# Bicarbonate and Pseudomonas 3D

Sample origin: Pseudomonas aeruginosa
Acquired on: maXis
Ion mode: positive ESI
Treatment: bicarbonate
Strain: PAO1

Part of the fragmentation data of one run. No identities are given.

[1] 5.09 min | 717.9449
```text
412.2851|100%;
430.2958|95%;
504.2627|55%;
488.2967|53%;
448.3033|44%;
466.3157|40%;
467.3174|36%;
431.2942|31%;
337.2552|29%;
485.2842|28%;
489.3001|18%;
413.2891|18%;
93.0670|15%;
505.2650|15%;
468.3292|14%;
506.2821|13%;
505.3673|12%;
209.1392|12%;
485.3257|12%;
486.2871|11%;
690.1919|11%;
553.7534|11%;
579.7264|11%;
450.3076|10%;
311.1491|9%;
413.3401|9%;
466.2533|9%;
168.0996|9%;
279.0492|9%;
433.3009|9%;
485.7875|9%;
670.8507|9%;
319.0706|8%;
449.3086|8%;
717.9550|8%;
525.2778|8%
```

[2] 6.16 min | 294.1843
```text
184.0747|100%;
172.0739|33%;
168.0788|32%;
185.0779|26%;
159.0670|23%;
49.9633|17%;
123.0368|16%;
177.9405|15%;
125.0560|15%;
169.0942|15%;
225.1086|14%;
115.9601|14%;
209.0903|14%;
236.9728|14%;
285.1489|14%;
93.0651|13%;
109.0971|13%;
294.1805|13%;
94.0707|12%;
172.9799|12%;
187.0838|12%;
251.1192|12%;
105.0654|11%;
157.0979|11%;
161.0995|11%;
123.0832|11%;
236.1596|11%;
150.0871|10%;
136.9290|10%;
189.0356|10%;
261.1750|10%;
185.1205|10%;
289.1674|10%;
166.0673|10%;
185.9761|10%;
225.1384|10%
```

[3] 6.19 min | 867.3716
```text
453.1683|100%;
454.1716|24%;
455.1710|14%;
437.1897|4%;
453.1200|3%;
453.2519|3%;
764.5845|3%;
456.1754|2%;
339.2937|2%;
605.5497|2%;
374.1074|2%;
615.1519|2%;
775.4895|2%;
332.1262|2%
```

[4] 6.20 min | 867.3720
```text
453.1683|100%;
454.1727|34%;
437.1918|13%;
455.1700|13%;
456.1715|5%;
505.2099|4%;
681.2399|4%;
478.2408|3%;
438.2025|3%;
454.2387|3%;
431.2434|2%;
438.8138|2%;
267.2593|2%;
336.3674|2%;
562.7574|2%;
224.9836|2%;
335.2055|2%
```

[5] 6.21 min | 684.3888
```text
270.1855|100%;
272.1998|32%;
271.1889|15%;
437.1962|7%;
273.2031|5%;
439.2092|3%;
438.1975|2%;
107.9561|2%;
454.1735|2%
```

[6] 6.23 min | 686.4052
```text
272.2002|100%;
270.1851|65%;
273.2042|20%;
271.1872|15%;
437.1951|12%;
683.3262|10%;
274.2089|7%;
684.3314|7%;
272.2358|4%;
244.8962|4%;
270.2309|4%;
438.2023|4%;
477.1936|4%;
401.2498|4%;
421.2014|4%;
398.9953|3%;
266.8727|3%;
508.8442|3%;
270.0515|3%;
253.8673|3%;
273.3378|3%;
150.8114|3%;
155.0369|3%;
295.1918|3%;
277.9183|3%;
407.0080|3%;
580.2392|3%;
221.0768|3%;
347.0598|3%;
399.1025|3%;
269.1539|3%;
333.9146|3%;
286.8635|3%;
443.1005|3%;
632.1186|3%;
164.9243|3%
```

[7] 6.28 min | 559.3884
```text
288.1955|100%;
272.2016|86%;
289.2001|36%;
273.2040|32%;
271.1877|27%;
270.1852|23%;
429.1733|16%;
162.0580|13%;
383.2087|12%;
273.1537|12%;
187.1001|11%;
341.2884|11%;
267.1357|11%;
271.2450|11%;
122.0664|11%;
207.0947|11%;
164.9319|11%;
271.0060|11%;
275.1679|11%;
287.1554|11%;
166.1006|10%;
357.1752|10%;
301.7128|10%;
327.1566|10%;
466.0648|10%;
224.9447|9%;
308.2354|9%;
453.0809|9%;
272.7530|9%;
289.1632|9%;
427.1168|9%;
480.2160|9%;
231.0767|9%;
290.9313|9%;
335.2161|9%;
373.1276|9%
```

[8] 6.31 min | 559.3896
```text
288.1961|100%;
272.1999|51%;
289.2038|37%;
273.2091|22%;
270.1807|19%;
266.3307|15%;
142.9677|15%;
145.0454|14%;
176.9132|14%;
342.9099|14%;
270.2083|14%;
429.1776|14%;
198.1147|14%;
449.2853|13%;
474.1675|13%;
318.1661|13%;
345.1959|13%;
346.8117|13%;
387.0239|13%;
405.0333|12%;
499.2494|12%;
540.6602|12%;
415.1205|12%;
321.1693|12%;
244.9646|12%;
290.1995|12%;
324.8884|11%;
369.0459|11%;
369.1031|11%;
441.1694|11%;
458.8494|11%;
162.0295|11%;
305.9122|11%;
361.2705|11%;
289.1372|11%;
265.1382|11%
```

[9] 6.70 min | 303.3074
```text
159.0671|100%;
284.2044|41%;
158.0589|29%;
176.0682|28%;
160.0734|27%;
172.0726|27%;
185.1288|26%;
186.0902|25%;
163.0565|23%;
147.0672|23%;
242.1557|22%;
109.0639|22%;
162.0541|20%;
168.1050|18%;
129.0578|17%;
284.2939|16%;
175.0624|15%;
84.9558|14%;
117.0652|13%;
144.0433|13%;
263.9711|13%;
71.8806|13%;
158.8069|13%;
159.0976|13%;
204.1077|13%;
145.0459|13%;
252.0338|13%;
89.0346|12%;
286.1738|12%;
168.1772|12%;
110.1023|12%;
83.0174|11%;
121.0988|11%;
190.0867|11%;
243.1233|11%;
285.2986|11%
```

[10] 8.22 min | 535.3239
```text
535.3245|100%;
135.1196|28%;
270.3161|20%;
164.9235|17%;
113.1095|16%;
86.0956|15%;
271.1207|15%;
116.0801|15%;
372.8245|15%;
449.2221|15%;
163.1472|14%;
349.1366|13%;
447.1601|13%;
94.0380|12%;
181.1635|12%;
265.2644|12%;
413.3122|12%;
268.2969|12%;
319.2414|12%;
327.2358|12%;
249.1608|12%;
264.2699|12%;
266.1912|12%;
409.1924|12%;
132.0970|12%;
236.9944|12%;
291.2434|12%;
369.3323|12%;
174.0588|11%;
184.0700|11%;
293.2211|11%;
395.1650|11%;
489.3545|11%;
447.2988|11%;
345.2550|11%;
280.1297|10%
```

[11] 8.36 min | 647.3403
```text
647.3428|100%;
363.2868|25%;
362.2783|18%;
321.2386|17%;
282.2895|15%;
264.2667|13%;
148.0847|13%;
291.2296|12%;
394.2287|12%;
124.0820|12%;
166.0852|12%;
199.1371|12%;
270.3159|12%;
307.0603|12%;
315.2016|12%;
121.0276|12%;
352.7111|12%;
142.0208|11%;
441.2359|11%;
304.2627|11%;
644.3711|11%;
319.8452|11%;
333.2790|11%;
494.1632|11%;
319.2553|10%;
337.8341|10%;
376.3295|10%;
275.2502|10%;
361.2704|10%;
489.0551|10%;
464.0712|10%;
370.1920|10%;
294.7204|10%;
509.3954|10%;
611.1794|10%;
391.0933|9%
```

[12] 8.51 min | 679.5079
```text
351.2507|100%;
349.2726|38%;
677.4774|26%;
350.2760|25%;
349.2354|24%;
348.2564|23%;
352.2507|22%;
106.0726|20%;
353.2665|19%;
267.1556|16%;
378.2988|15%;
391.3261|14%;
421.2631|14%;
300.8610|13%;
349.3450|13%;
486.2029|13%;
327.3513|12%;
232.9513|12%;
295.2023|12%;
359.1206|12%;
380.3235|12%;
420.2763|12%;
433.8813|11%;
181.1584|11%;
331.1312|11%;
335.1438|11%;
386.2895|11%;
282.8547|11%;
275.1255|11%;
248.9477|10%;
220.0291|10%;
291.0978|10%;
300.9679|10%;
346.1461|10%;
677.3835|10%;
96.0400|10%
```

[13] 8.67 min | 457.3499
```text
457.3483|100%;
97.0693|14%;
291.2298|12%;
455.3178|12%;
166.0955|11%;
273.2687|11%;
126.0829|11%;
413.2960|10%;
294.1817|10%;
175.0699|10%;
130.1576|9%;
287.2744|9%;
137.1316|9%;
149.1292|9%;
184.8935|9%;
148.1163|9%;
339.1803|9%;
427.1909|9%;
264.9958|8%;
415.3595|8%;
133.0560|8%;
261.1623|8%;
450.2633|8%;
239.2305|8%;
153.1246|8%;
261.1109|7%;
415.3149|7%;
139.9792|7%;
251.2327|7%;
133.1042|7%;
455.3857|7%;
206.1176|7%;
219.1952|7%;
378.2095|7%;
239.1444|7%;
319.2236|7%
```

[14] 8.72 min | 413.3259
```text
413.3242|100%;
196.1137|16%;
319.1917|14%;
312.2866|13%;
121.0994|13%;
342.1338|12%;
123.0767|12%;
155.0171|12%;
285.1156|12%;
339.3451|12%;
223.2071|11%;
165.1133|11%;
153.0927|11%;
193.0498|11%;
233.0300|11%;
233.0755|11%;
95.0819|10%;
225.0730|10%;
288.2389|10%;
93.0686|10%;
277.2560|10%;
118.0826|10%;
181.0432|10%;
199.1682|10%;
184.0754|9%;
231.0708|9%;
245.2292|9%;
352.8832|9%;
293.2790|9%;
409.2327|9%;
139.0494|9%;
327.2215|9%;
109.0972|8%;
151.1094|8%;
369.1567|8%;
361.3084|8%
```

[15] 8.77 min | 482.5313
```text
482.5272|100%;
480.5492|18%;
289.1678|16%;
109.1006|16%;
248.9414|14%;
254.2864|14%;
463.2117|13%;
147.1189|13%;
382.2215|13%;
184.0729|12%;
352.4056|12%;
240.0770|12%;
143.0273|11%;
166.9294|11%;
230.2679|11%;
312.2060|11%;
268.2971|11%;
435.2859|11%;
437.3246|11%;
138.1368|11%;
245.2263|11%;
343.1348|10%;
466.3787|10%;
135.1186|10%;
465.2204|10%;
240.2695|10%;
281.1756|10%;
276.1782|10%;
439.2930|10%;
179.2025|9%;
408.0235|9%;
215.8883|9%;
148.1164|9%;
288.1108|9%;
215.0450|9%;
317.2417|9%
```

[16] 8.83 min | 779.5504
```text
779.5463|100%;
449.3154|13%;
140.0734|13%;
433.3309|12%;
168.0614|12%;
265.2519|12%;
426.2184|12%;
257.0926|11%;
304.2079|11%;
204.0853|11%;
240.1510|10%;
591.5661|10%;
377.2365|10%;
457.2717|10%;
479.1851|10%;
221.1333|10%;
463.3745|9%;
213.0124|9%;
325.2723|9%;
89.0572|9%;
479.3374|9%;
495.5395|9%;
392.3266|9%;
405.2979|9%;
501.3086|9%;
607.5742|9%;
283.3498|9%;
422.2960|9%;
509.5984|9%;
643.6008|9%;
724.4961|9%;
733.5772|9%;
550.5412|9%;
265.1515|8%;
378.2216|8%;
393.2278|8%
```

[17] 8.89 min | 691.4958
```text
691.4991|100%;
551.4972|21%;
351.2563|11%;
552.5007|10%;
392.2698|9%;
134.0875|8%;
95.0721|7%;
233.0693|7%;
361.2402|7%;
279.1988|7%;
200.0386|7%;
201.0887|7%;
669.2457|7%;
277.2128|7%;
363.2491|6%;
217.1047|6%;
649.6247|6%;
109.0971|6%;
335.3071|6%;
141.1788|6%;
331.1488|6%;
357.2127|6%;
498.8140|6%;
171.0715|6%;
327.2932|6%;
177.1115|6%;
280.2627|6%;
411.0601|6%;
143.9796|5%;
193.0580|5%;
285.9551|5%;
337.1952|5%;
321.1727|5%;
349.2331|5%;
369.2291|5%;
375.2963|5%
```

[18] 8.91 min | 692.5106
```text
551.5057|100%;
549.4917|30%;
552.5048|28%;
391.3220|25%;
645.9119|23%;
150.9360|23%;
343.1568|22%;
339.2611|21%;
319.2664|20%;
321.2122|20%;
151.1510|20%;
185.0774|20%;
363.3480|20%;
154.0954|19%;
351.2476|19%;
291.1588|19%;
90.0580|19%;
123.0789|19%;
321.2422|19%;
212.0617|18%;
383.2224|18%;
395.3154|17%;
689.3577|17%;
180.0523|17%;
277.1800|17%;
351.2125|17%;
220.8317|16%;
209.0102|16%;
215.1295|16%;
240.2340|16%;
338.1965|16%;
363.2726|16%;
437.1333|16%;
364.3300|16%;
458.1729|16%;
133.0837|15%
```

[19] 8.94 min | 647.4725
```text
647.4724|100%;
347.3156|11%;
351.2655|10%;
389.3013|9%;
203.0811|9%;
347.2770|8%;
351.1640|8%;
361.2708|8%;
150.9751|8%;
163.8845|8%;
289.2929|8%;
419.3150|8%;
408.9113|8%;
293.2015|7%;
288.1951|7%;
305.2313|7%;
345.2330|7%;
323.2354|7%;
391.2905|7%;
124.0837|7%;
337.1919|7%;
379.2852|7%;
388.1081|7%;
489.1482|7%;
321.0804|7%;
349.2798|7%;
377.2980|7%;
373.9924|6%;
138.0971|6%;
167.0783|6%;
608.4903|6%;
200.1063|6%;
626.5589|6%;
634.5201|6%;
157.0882|6%;
225.1327|6%
```

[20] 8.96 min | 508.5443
```text
508.5493|100%;
378.2832|17%;
337.2394|15%;
249.1421|15%;
95.0470|15%;
493.5367|14%;
339.2537|14%;
492.5518|14%;
373.3123|13%;
237.2394|13%;
163.0966|13%;
214.1190|12%;
452.2863|12%;
127.1477|12%;
172.1054|12%;
382.2563|12%;
218.0461|12%;
309.0843|12%;
259.1298|11%;
275.0693|11%;
349.3077|11%;
369.1454|11%;
491.2474|11%;
158.9197|11%;
298.9847|11%;
132.9919|11%;
185.1072|11%;
283.3161|11%;
314.1865|11%;
254.2825|11%;
266.2433|11%;
301.2230|11%;
329.2383|11%;
348.2238|11%;
401.3654|10%;
464.2946|10%
```

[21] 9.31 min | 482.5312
```text
482.5288|100%;
480.5498|31%;
464.5183|26%;
254.2820|19%;
92.0440|11%;
255.3013|10%;
480.5131|10%;
101.0760|10%;
149.1310|10%;
225.0971|10%;
347.2084|10%;
226.2531|9%;
172.9724|8%;
245.9023|8%;
403.3594|8%;
462.5021|8%;
212.2356|8%;
226.0973|8%;
305.2107|8%;
310.3064|8%;
377.3716|8%;
123.1209|8%;
172.1290|8%;
231.2464|8%;
374.2388|8%;
431.3429|8%;
204.0808|8%;
209.0046|8%;
287.0424|8%;
351.2537|8%;
439.1308|7%;
109.0973|7%;
147.1214|7%;
258.2793|7%;
382.3654|7%;
431.3842|7%
```

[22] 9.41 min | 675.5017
```text
675.4999|100%;
672.6038|30%;
349.2349|26%;
432.9909|21%;
321.2344|21%;
158.9647|20%;
363.2883|20%;
392.3368|18%;
535.4636|17%;
348.2968|17%;
672.4275|17%;
124.0798|17%;
171.0793|17%;
95.0799|16%;
289.1999|16%;
184.0712|16%;
398.3720|16%;
409.2951|16%;
144.1180|15%;
358.2392|15%;
472.4505|15%;
460.3962|15%;
325.2287|15%;
619.3051|15%;
164.0804|14%;
224.0869|14%;
359.2105|14%;
519.4086|14%;
347.1468|14%;
293.2924|13%;
353.2640|13%;
136.1301|13%;
293.2074|13%;
279.1523|13%;
407.2829|13%;
521.2359|13%
```

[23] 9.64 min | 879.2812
```text
471.1044|100%;
473.1028|46%;
472.1038|29%;
474.1059|21%;
284.0021|12%;
875.5679|10%;
227.2014|8%;
62.9916|8%;
252.8519|7%;
172.1157|7%;
417.3337|6%;
549.4891|6%;
860.3597|6%;
573.4556|6%;
458.1517|5%;
759.2576|5%;
760.4846|5%;
225.0164|5%;
742.5844|5%;
284.8171|5%;
184.0782|5%;
863.4410|5%;
162.0751|5%;
116.0502|5%;
321.2051|5%;
583.7979|5%;
137.1317|5%;
470.9357|5%;
287.2375|5%;
305.9841|5%;
549.5851|5%;
828.7969|5%;
66.9035|4%;
306.0688|4%;
571.3441|4%;
691.6613|4%
```

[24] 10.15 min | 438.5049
```text
438.5029|100%;
111.1136|16%;
405.3737|15%;
192.0709|14%;
107.0494|12%;
186.2261|12%;
295.0558|11%;
169.0137|11%;
308.1559|11%;
230.1355|11%;
387.3767|11%;
114.1056|10%;
301.1303|10%;
149.0231|10%;
79.0506|10%;
109.0600|10%;
173.1320|10%;
288.1854|10%;
135.0772|9%;
139.0497|9%;
251.0474|9%;
288.1415|9%;
365.0935|9%;
383.3770|9%;
265.2553|9%;
271.3242|9%;
258.2382|9%;
277.1440|9%;
399.3336|9%;
125.0941|9%;
129.9652|9%;
107.0804|8%;
175.1440|8%;
215.0919|8%;
397.2311|8%;
254.2417|8%
```

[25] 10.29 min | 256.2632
```text
186.0531|100%;
175.0628|55%;
146.0594|42%;
188.0692|25%;
147.0658|24%;
187.0607|24%;
129.0713|22%;
211.1101|21%;
200.0771|21%;
133.0491|20%;
95.0798|15%;
172.0829|15%;
210.8849|14%;
142.0445|13%;
202.1018|13%;
207.1146|13%;
146.1030|13%;
239.2549|13%;
110.0667|12%;
164.8910|12%;
171.0636|12%;
173.0938|12%;
157.0730|12%;
94.9442|11%;
158.1086|11%;
181.0724|11%;
186.0900|11%;
204.0450|11%;
118.0657|11%;
200.1032|11%;
189.0738|11%;
194.0922|11%;
109.0950|11%;
159.0573|11%;
160.0718|10%;
169.0753|10%
```

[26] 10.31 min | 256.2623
```text
186.0541|100%;
175.0607|66%;
146.0570|54%;
147.0650|52%;
200.0658|32%;
188.0673|26%;
237.1196|21%;
130.0623|17%;
173.0816|17%;
198.0949|16%;
148.0844|16%;
177.0717|16%;
202.0843|16%;
163.1460|15%;
189.0771|15%;
209.0673|15%;
238.1155|15%;
173.0556|14%;
240.1073|14%;
93.0554|14%;
209.1104|14%;
110.0771|13%;
104.0227|13%;
214.1535|13%;
94.0591|13%;
114.0903|13%;
125.0204|13%;
133.0518|12%;
187.0583|12%;
132.0421|12%;
169.0597|12%;
201.0632|12%;
254.1870|12%;
104.0410|12%;
210.0860|12%;
131.0594|11%
```

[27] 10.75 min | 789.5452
```text
184.0720|100%;
789.5469|55%;
605.5413|23%;
86.1012|17%;
49.9985|16%;
218.0638|15%;
321.0912|15%;
279.0995|15%;
316.0143|15%;
381.2971|14%;
524.2906|14%;
113.0842|13%;
617.4084|13%;
246.1360|12%;
301.1714|12%;
461.3868|12%;
413.2600|12%;
95.0800|12%;
216.1337|12%;
290.2573|12%;
279.1261|12%;
787.4763|12%;
144.0847|12%;
787.5760|11%;
369.2792|11%;
374.1924|11%;
193.1024|11%;
321.2372|11%;
406.2948|11%;
463.3487|11%;
464.3462|11%;
491.4194|11%;
729.5250|11%;
148.9838|11%;
284.8104|11%;
415.9475|10%
```

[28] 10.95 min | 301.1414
```text
175.0603|100%;
200.0696|32%;
106.0621|27%;
130.0587|20%;
81.0656|19%;
229.1047|18%;
244.2339|18%;
240.1167|17%;
256.1463|17%;
119.0869|16%;
127.0378|16%;
227.0873|16%;
299.2388|16%;
93.0670|15%;
146.0588|15%;
160.0781|15%;
202.0856|15%;
134.0737|14%;
144.0750|14%;
149.0903|14%;
147.0646|14%;
187.0593|13%;
105.0634|13%;
185.0934|13%;
230.1168|13%;
176.0697|12%;
244.1376|12%;
214.0882|12%;
107.0800|12%;
115.0500|12%;
158.0562|12%;
186.0491|12%;
201.1394|12%;
257.1431|11%;
213.1251|11%;
216.0866|11%
```

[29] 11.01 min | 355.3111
```text
355.3125|100%;
171.0927|16%;
158.0804|11%;
130.0611|9%;
185.1315|9%;
93.0712|9%;
268.1343|9%;
97.1007|9%;
184.8909|9%;
284.2904|8%;
178.9923|7%;
284.3509|7%;
312.3218|7%;
335.2529|7%;
209.1280|7%;
241.0882|7%;
257.1274|7%;
81.0676|7%;
166.0931|7%;
115.1290|6%;
125.0028|6%;
144.1372|6%;
227.1475|6%;
253.1174|6%;
279.2356|6%;
307.1339|6%;
145.0742|6%;
265.2064|6%;
172.0949|6%;
353.3615|6%;
285.0989|5%;
338.2769|5%;
135.0770|5%;
313.3309|5%;
187.0079|5%;
161.1250|5%
```

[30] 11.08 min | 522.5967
```text
522.5950|100%;
124.0871|9%;
101.0704|6%;
270.3137|6%;
209.1823|5%;
83.0608|5%;
125.0941|4%;
361.1985|4%;
487.4739|4%;
151.1486|4%;
519.5850|4%;
203.1856|4%;
382.3763|4%;
83.0808|4%;
141.1362|4%;
231.2066|4%;
135.1161|4%;
217.7700|4%;
184.0726|4%;
187.1137|4%;
473.4359|4%;
93.0631|4%;
296.3265|4%;
322.3457|4%;
507.5398|4%;
519.3573|4%;
319.0529|4%;
125.0582|3%;
243.2873|3%;
518.1497|3%;
297.1072|3%;
323.3391|3%;
326.3408|3%;
260.1644|3%;
270.9863|3%;
520.5721|3%
```

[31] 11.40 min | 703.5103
```text
703.5062|100%;
563.5012|75%;
184.0701|64%;
591.3839|29%;
564.5099|20%;
379.2421|16%;
123.1185|16%;
349.2330|15%;
701.3181|15%;
537.5214|15%;
284.2534|15%;
254.0826|14%;
275.1217|14%;
548.3223|14%;
97.0986|14%;
212.1425|14%;
379.1144|14%;
312.2020|14%;
399.3405|14%;
349.2887|13%;
427.1619|13%;
431.2718|13%;
437.1577|13%;
124.0842|13%;
321.1477|13%;
554.4508|13%;
247.2565|12%;
207.0631|12%;
324.1469|12%;
361.1683|12%;
117.8342|12%;
217.1222|12%;
363.2514|12%;
165.1642|12%;
700.6078|12%;
169.1968|11%
```

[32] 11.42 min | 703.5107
```text
703.5107|100%;
184.0714|47%;
563.5032|44%;
564.5121|27%;
95.0759|14%;
701.5399|14%;
399.1773|14%;
225.2158|13%;
101.0657|12%;
185.0824|12%;
197.1252|12%;
373.2270|12%;
104.9981|12%;
605.5212|12%;
138.1038|11%;
226.1206|11%;
81.0655|11%;
99.0791|11%;
171.1233|11%;
312.0858|11%;
130.0849|11%;
135.0790|11%;
168.1124|11%;
325.1387|11%;
176.0679|11%;
511.1642|11%;
511.4159|11%;
281.1582|10%;
323.1620|10%;
591.3986|10%;
291.2308|10%;
301.1740|10%;
170.0743|10%;
197.0582|10%;
385.2070|10%;
592.3817|9%
```

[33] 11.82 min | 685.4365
```text
685.4380|100%;
683.3819|10%;
455.1704|7%;
457.2380|6%;
552.3179|6%;
288.2004|6%;
255.2316|6%;
130.0468|6%;
601.5630|6%;
247.1666|6%;
299.0711|6%;
637.5841|6%;
469.1909|6%;
503.5234|6%;
391.2950|5%;
592.1565|5%;
664.8067|5%;
683.6592|5%;
258.1584|5%;
350.2637|5%;
136.1258|5%;
442.9382|5%;
298.1505|5%;
353.1266|5%;
233.0729|5%;
297.2759|5%;
431.0873|5%;
515.4535|5%;
608.3989|5%;
132.0973|5%;
381.3092|5%;
449.1472|5%;
212.9835|5%;
247.1291|4%;
683.6256|4%;
260.1552|4%
```

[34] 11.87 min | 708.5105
```text
607.3901|100%;
551.3281|99%;
663.4543|85%;
664.4541|51%;
608.3932|39%;
552.3311|38%;
495.2683|25%;
496.2736|25%;
564.5119|18%;
497.2768|14%;
565.5123|12%;
706.5171|12%;
665.4597|11%;
708.5023|11%;
665.9384|10%;
554.3387|10%;
563.5052|10%;
436.2773|9%;
609.3991|9%;
184.0710|9%;
201.1677|9%;
247.0754|9%;
315.1823|9%;
177.1089|9%;
156.0037|8%;
668.8809|8%;
705.5148|8%;
239.2356|8%;
172.0870|8%;
329.0830|8%;
499.2404|8%;
531.3274|8%;
623.2540|8%;
440.2121|8%;
514.1218|8%;
439.1974|7%
```

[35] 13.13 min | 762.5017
```text
184.0730|100%;
762.5011|91%;
603.5291|24%;
327.2329|17%;
167.9812|17%;
169.1220|15%;
185.0739|14%;
185.9898|14%;
577.5178|13%;
279.2321|13%;
231.1403|11%;
604.5394|11%;
226.9527|11%;
340.2355|10%;
240.8536|10%;
166.1699|10%;
322.2782|10%;
361.2139|10%;
483.1742|10%;
417.2415|9%;
431.9205|9%;
722.5597|9%;
424.0784|9%;
258.1497|9%;
480.2690|9%;
623.5123|9%;
238.0820|9%;
248.1703|9%;
409.0236|9%;
472.9305|9%;
719.4586|8%;
227.0875|8%;
410.2426|8%;
576.4915|8%;
616.5729|8%;
219.1275|8%
```

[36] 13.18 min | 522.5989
```text
522.6001|100%;
124.0841|13%;
85.0990|9%;
283.1728|8%;
270.3275|8%;
457.1107|8%;
306.0451|8%;
167.1120|8%;
193.0060|8%;
248.8791|8%;
326.1121|8%;
479.4554|8%;
309.0954|7%;
356.2489|7%;
254.2514|7%;
154.9705|7%;
329.2426|7%;
158.9663|7%;
519.4493|7%;
150.9754|6%;
370.2124|6%;
475.4465|6%;
484.5264|6%;
253.8712|6%;
330.2135|6%;
184.0732|6%;
393.2834|6%;
506.5269|6%;
520.5743|6%;
277.1210|6%;
268.0632|6%;
270.0522|5%;
340.2620|5%;
455.1663|5%;
232.8940|5%;
406.3796|5%
```

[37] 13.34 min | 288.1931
```text
124.0848|100%;
107.0574|47%;
148.0863|37%;
288.1968|37%;
175.0612|36%;
165.1120|29%;
83.0573|25%;
231.1267|22%;
189.0684|19%;
172.0858|19%;
189.1100|19%;
190.0941|17%;
186.0514|16%;
94.0283|16%;
108.0625|15%;
161.0491|15%;
105.0471|14%;
125.0643|14%;
204.0962|13%;
149.0911|13%;
133.0789|13%;
207.1387|13%;
148.9836|13%;
174.0946|13%;
123.0744|12%;
117.9594|12%;
176.0625|12%;
129.0442|12%;
187.0566|12%;
217.8610|12%;
131.0663|11%;
188.0670|11%;
242.2467|11%;
120.0782|11%;
124.1081|11%;
184.0780|11%
```

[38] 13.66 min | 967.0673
```text
922.0082|100%;
923.0035|37%;
786.5389|20%;
162.0447|16%;
296.9259|13%;
857.6561|13%;
492.2875|13%;
503.8347|13%;
749.8112|13%;
881.2174|12%;
920.7192|12%;
248.8994|12%;
682.1792|12%;
920.5685|12%;
893.5396|10%;
390.0684|10%;
858.2616|10%;
74.9945|10%;
245.0736|10%;
926.4037|10%;
310.1300|10%;
385.0244|10%;
266.9539|9%;
459.1348|9%;
246.9442|9%;
259.8983|9%;
720.7815|9%;
900.5886|9%;
273.9461|8%;
894.5679|8%;
810.2120|8%;
752.6442|8%;
413.0132|8%;
173.9933|7%;
232.8934|7%;
920.1765|7%
```
